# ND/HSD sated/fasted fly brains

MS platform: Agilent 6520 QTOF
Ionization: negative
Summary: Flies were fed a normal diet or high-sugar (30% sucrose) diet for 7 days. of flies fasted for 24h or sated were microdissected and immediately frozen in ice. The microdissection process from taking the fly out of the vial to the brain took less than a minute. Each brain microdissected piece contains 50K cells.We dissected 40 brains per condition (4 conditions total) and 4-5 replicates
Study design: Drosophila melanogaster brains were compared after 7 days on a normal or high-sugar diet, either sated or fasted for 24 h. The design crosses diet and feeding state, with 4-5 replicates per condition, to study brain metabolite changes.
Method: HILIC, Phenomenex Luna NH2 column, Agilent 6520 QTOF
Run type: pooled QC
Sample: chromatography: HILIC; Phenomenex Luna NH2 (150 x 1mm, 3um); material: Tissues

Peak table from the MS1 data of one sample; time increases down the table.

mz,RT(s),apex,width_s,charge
691.974,280,1.1e3,45,-
617.286,281,1.8e3,14,-
130.190,281,1.1e3,18,-
141.014,283,1.6e3,9,-
353.338,283,7.9e2,9,-
639.270,284,1.2e3,33,-
310.151,285,2.5e3,32,-
285.100,286,2.1e3,116,-
216.037,286,1.5e3,35,-
617.282,287,1.9e3,29,-
212.084,287,1.4e3,36,-
336.900,287,9.7e2,8,-
292.887,287,9.3e2,21,-
157.035,288,1.2e3,30,-
745.540,288,8.4e2,14,-
194.939,289,1.9e3,111,-
150.935,289,1.0e3,37,-
361.006,290,1.2e3,50,-
138.941,290,8.2e2,48,-
248.053,291,8.3e2,29,-
353.330,291,7.7e2,10,-
309.158,292,1.7e3,15,-
286.912,292,1.2e3,30,-
94.981,292,8.2e2,54,-
280.982,292,7.8e2,12,-
472.199,293,7.5e2,15,-
205.158,293,7.3e2,22,-
227.200,294,9.2e2,13,-
295.262,295,1.8e3,23,-
210.920,295,1.7e3,17,-
292.892,295,8.1e2,20,-
463.326,296,1.9e3,22,-
307.262,296,1.8e3,20,-
401.230,296,1.3e3,21,1
156.948,296,1.2e3,42,-
298.279,296,1.2e3,9,-
192.901,296,9.4e2,24,-
457.229,297,1.4e3,21,1
472.204,297,8.6e2,9,-
382.246,297,7.5e2,24,-
209.082,299,2.0e3,21,-
177.038,299,1.1e3,12,-
305.247,299,1.0e3,14,-
653.284,299,8.5e2,26,-
509.351,300,7.6e2,20,-
380.083,301,9.7e2,31,-
341.267,301,8.5e2,7,-
625.380,301,7.9e2,15,-
367.245,302,1.6e3,20,-
295.139,303,1.2e3,7,-
208.070,304,1.4e3,38,-
376.216,304,1.4e3,15,-
135.971,304,8.2e2,26,-
233.923,304,8.0e2,15,-
336.898,305,1.3e3,45,-
285.094,306,1.9e3,22,-
363.248,306,1.5e3,16,-
455.215,306,7.2e2,12,-
308.189,307,2.0e3,23,-
339.207,307,1.1e3,16,-
171.101,307,9.0e2,14,-
176.044,308,1.9e3,101,-
258.921,308,1.4e3,38,-
617.289,308,9.9e2,8,-
271.243,309,1.4e3,10,-
186.972,309,7.3e2,46,-
1002.922,310,2.4e3,48,-
1031.976,310,1.7e3,7,-
261.059,310,1.6e3,7,-
692.121,310,1.5e3,19,1
663.327,311,1.3e3,24,1
472.198,311,9.5e2,7,-
399.070,311,7.4e2,26,-
268.235,312,1.7e3,25,-
402.136,312,1.1e3,13,-
339.323,312,1.1e3,10,-
283.112,312,1.1e3,5,-
884.533,312,8.4e2,21,1
919.490,312,7.9e2,24,1
882.518,313,1.6e3,36,-
365.251,313,1.6e3,6,-
235.180,313,1.3e3,98,-
280.387,313,9.2e2,20,-
431.140,313,7.6e2,25,-
205.156,313,7.4e2,8,-
855.976,314,7.2e2,23,-
865.565,315,9.3e2,22,-
880.501,316,1.5e3,28,-
847.545,316,1.2e3,12,1
883.528,317,1.7e3,32,-
361.234,317,1.0e3,20,-
271.236,318,1.6e3,12,-
939.505,318,8.4e2,21,-
373.203,320,1.4e3,32,-
121.030,320,9.8e2,61,-
1030.012,321,1.2e3,57,-
337.233,322,2.5e3,20,-
285.100,322,1.8e3,67,-
845.529,322,1.4e3,18,1
597.348,322,1.0e3,24,-
341.274,322,8.9e2,7,-
339.214,323,1.2e3,19,-
897.487,323,1.1e3,44,-
691.975,324,8.4e2,25,-
1031.989,324,7.7e2,12,-
249.031,327,1.2e3,6,-
295.222,327,1.1e3,22,-
845.519,328,1.4e3,15,-
838.549,328,1.3e3,30,-
895.474,328,1.2e3,30,1
350.208,328,8.7e2,28,-
377.233,330,1.4e3,6,-
877.486,331,1.2e3,31,-
132.935,331,1.1e3,11,-
177.038,331,9.2e2,4,-
917.482,331,8.2e2,33,-
915.483,331,7.9e2,26,-
809.512,332,2.4e3,27,1
295.229,332,1.0e3,12,-
297.243,333,2.2e3,26,1
821.519,333,8.4e2,20,1
335.217,334,9.0e2,26,-
467.143,335,8.5e2,21,-
205.160,335,8.3e2,86,-
239.073,335,8.2e2,14,-
292.894,335,7.7e2,6,-
120.037,336,1.0e3,16,-
193.054,337,1.3e3,84,-
161.044,337,9.7e2,27,-
117.076,337,8.6e2,10,-
251.202,338,1.3e3,24,-
297.157,338,8.6e2,11,-
311.174,340,1.5e3,7,-
403.137,340,8.6e2,38,-
156.948,341,1.2e3,21,-
453.286,341,8.5e2,14,-
233.043,342,1.0e3,14,-
217.027,342,8.7e2,13,-
311.180,343,1.2e3,7,-
714.512,343,8.8e2,10,-
379.250,343,8.3e2,10,-
254.902,343,8.2e2,13,-
364.096,344,1.1e3,39,-
117.074,345,1.3e3,38,-
292.888,345,9.4e2,22,-
285.047,345,8.5e2,6,-
89.025,345,8.3e2,33,-
343.113,346,2.0e3,117,-
233.924,346,7.5e2,35,-
345.171,347,1.6e3,31,-
364.092,347,1.2e3,12,-
385.072,347,1.2e3,7,-
691.977,347,9.2e2,23,-
423.042,347,8.2e2,16,-
186.972,347,7.7e2,11,-
210.922,348,1.7e3,24,-
286.911,348,1.2e3,33,-
336.897,348,1.0e3,71,1
270.879,349,1.0e3,11,-
439.273,349,8.1e2,22,-
176.982,350,1.4e3,200,-
458.186,350,1.3e3,40,-
569.317,351,2.0e3,29,1
311.177,351,1.4e3,9,-
453.283,351,9.6e2,17,-
254.905,351,7.6e2,7,-
361.143,351,7.4e2,19,-
385.068,352,1.1e3,10,-
247.044,353,2.8e3,74,-
730.570,353,7.8e2,36,-
399.071,354,1.3e3,10,-
270.882,354,1.2e3,33,-
779.470,355,1.3e3,26,1
226.189,356,1.5e3,37,-
421.042,356,8.9e2,36,-
687.541,356,7.8e2,47,-
744.549,357,8.8e2,35,-
683.224,358,1.8e3,110,-
193.054,358,1.4e3,39,-
192.902,358,1.0e3,62,-
156.947,360,1.0e3,27,-
115.071,361,1.2e3,8,-
292.892,361,7.8e2,21,-
201.036,361,7.2e2,47,-
233.044,363,1.0e3,4,-
200.172,364,9.9e2,12,-
265.147,364,9.6e2,49,-
729.562,366,1.4e3,122,-
509.288,366,9.4e2,32,-
282.250,366,9.2e2,5,-
270.878,367,8.4e2,32,-
193.053,368,9.6e2,8,-
210.918,369,1.0e3,6,-
282.083,370,1.6e3,40,-
789.250,370,1.3e3,34,1
280.259,370,8.9e2,33,-
233.043,371,1.1e3,18,-
232.025,372,1.6e3,18,-
239.076,372,1.1e3,45,-
744.552,373,9.7e2,30,-
